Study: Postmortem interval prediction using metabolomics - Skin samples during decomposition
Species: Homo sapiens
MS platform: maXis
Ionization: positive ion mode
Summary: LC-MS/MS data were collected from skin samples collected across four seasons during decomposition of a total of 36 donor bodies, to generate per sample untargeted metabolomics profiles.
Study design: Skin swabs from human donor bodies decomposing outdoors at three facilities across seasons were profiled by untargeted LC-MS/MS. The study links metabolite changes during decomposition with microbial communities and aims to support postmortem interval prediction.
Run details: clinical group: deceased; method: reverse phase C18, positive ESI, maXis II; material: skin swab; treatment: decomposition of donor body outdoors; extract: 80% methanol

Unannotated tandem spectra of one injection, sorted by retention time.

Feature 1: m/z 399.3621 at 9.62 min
- 97.0438|14.8
- 109.0557|16.1
- 121.0989|11.5
- 163.1546|13.3
- 201.1673|10.9
- 209.1124|11.1
- 232.1708|15.0
- 262.2498|14.2
- 397.3536|14.2
- 399.3656|100.0

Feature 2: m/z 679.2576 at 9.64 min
- 232.1231|5.8
- 253.1913|6.0
- 337.0436|6.4
- 337.1083|50.1
- 338.1026|11.3
- 365.1367|100.0
- 366.1276|14.4
- 366.1449|16.1
- 463.3989|5.1
- 485.2291|5.1

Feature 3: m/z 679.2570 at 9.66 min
- 109.1001|6.0
- 337.1021|49.9
- 338.0879|4.8
- 338.1170|5.7
- 339.1164|5.7
- 365.1418|100.0
- 366.1306|24.9
- 367.0598|4.9
- 367.1434|5.2
- 555.5182|4.6

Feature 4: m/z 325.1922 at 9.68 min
- 158.9616|64.0
- 167.0874|100.0
- 231.1645|76.0
- 261.8628|20.0
- 263.9060|76.0

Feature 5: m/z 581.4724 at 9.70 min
- 261.1877|5.1
- 262.2191|7.4
- 262.2504|16.7
- 263.2567|7.3
- 280.2717|4.2
- 300.2950|3.8
- 562.5225|12.8
- 563.4977|6.9
- 563.5308|7.2
- 581.4719|100.0

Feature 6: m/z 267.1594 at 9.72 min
- 195.1443|100.0
- 223.2243|32.7

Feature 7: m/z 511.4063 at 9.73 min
- 159.1171|11.5
- 227.1344|36.0
- 228.1429|16.8
- 271.2623|13.3
- 277.2097|12.1
- 282.2762|7.2
- 299.3046|6.3
- 470.2444|6.5
- 509.4916|6.3
- 511.4042|100.0

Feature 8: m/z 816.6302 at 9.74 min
- 262.2475|19.3
- 279.2003|14.0
- 280.2674|28.3
- 298.2824|22.4
- 600.5302|15.0
- 636.5697|23.7
- 637.5836|20.4
- 654.4827|14.2
- 654.6014|100.0
- 655.5922|48.4

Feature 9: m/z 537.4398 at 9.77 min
- 99.0487|11.0
- 193.1128|10.4
- 223.1597|7.1
- 231.0500|11.2
- 278.0631|7.6
- 282.2119|8.1
- 363.7936|7.0
- 520.5065|8.3
- 535.4456|9.4
- 537.4466|100.0

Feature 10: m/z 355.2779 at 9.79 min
- 188.1443|11.1
- 268.7737|4.7
- 287.0190|14.0
- 299.1585|13.2
- 330.9042|11.7
- 355.2811|100.0

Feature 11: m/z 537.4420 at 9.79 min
- 203.1815|6.8
- 207.1416|5.5
- 210.0711|5.4
- 227.1816|6.8
- 250.2362|5.4
- 269.1615|8.2
- 299.2562|6.1
- 300.3077|7.1
- 343.8211|5.9
- 537.4453|100.0

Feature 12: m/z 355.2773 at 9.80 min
- 153.0997|4.2
- 155.0931|15.8
- 163.0766|11.1
- 277.0392|13.0
- 279.1648|9.4
- 279.2080|12.3
- 297.1096|16.5
- 297.2231|4.5
- 353.1954|8.3
- 355.2779|100.0

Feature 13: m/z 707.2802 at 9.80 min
- 143.1092|9.0
- 157.0770|9.8
- 166.0979|10.4
- 200.1536|12.0
- 365.1301|100.0
- 366.1396|34.9
- 367.1318|14.5
- 367.1523|10.7
- 383.2878|9.0
- 405.3033|10.5

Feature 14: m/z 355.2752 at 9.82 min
- 186.9870|18.1
- 205.0772|16.3
- 299.0996|5.8
- 339.3431|15.0
- 353.1737|10.7
- 355.2781|100.0

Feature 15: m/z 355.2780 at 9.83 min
- 119.0905|9.0
- 223.0639|12.8
- 353.0937|11.0
- 353.2113|6.8
- 355.2824|100.0

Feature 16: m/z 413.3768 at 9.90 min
- 97.0471|14.1
- 97.0643|14.5
- 110.0573|9.9
- 123.0474|9.4
- 163.0807|9.7
- 187.1420|11.3
- 233.2387|11.0
- 275.2685|8.8
- 289.2921|8.1
- 413.3726|100.0

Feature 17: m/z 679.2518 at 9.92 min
- 226.9503|2.3
- 336.9937|2.4
- 337.1039|38.6
- 338.1114|6.2
- 365.0052|2.0
- 365.1334|100.0
- 366.0301|1.6
- 366.1387|20.9
- 367.1194|1.7
- 367.1514|1.9

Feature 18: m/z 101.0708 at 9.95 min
- 79.0061|100.0
- 90.9461|42.7

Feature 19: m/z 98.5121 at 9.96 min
- 83.9972|25.9
- 87.0048|100.0
- 94.1145|7.1
- 96.0073|15.7
- 97.0076|41.6

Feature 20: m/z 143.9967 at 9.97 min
- 102.9509|20.0
- 104.0138|16.8
- 114.9631|23.5
- 116.9580|20.3
- 117.9764|16.2
- 121.9654|82.5
- 122.0142|18.4
- 126.9678|18.1
- 132.9664|100.0
- 133.9670|34.3
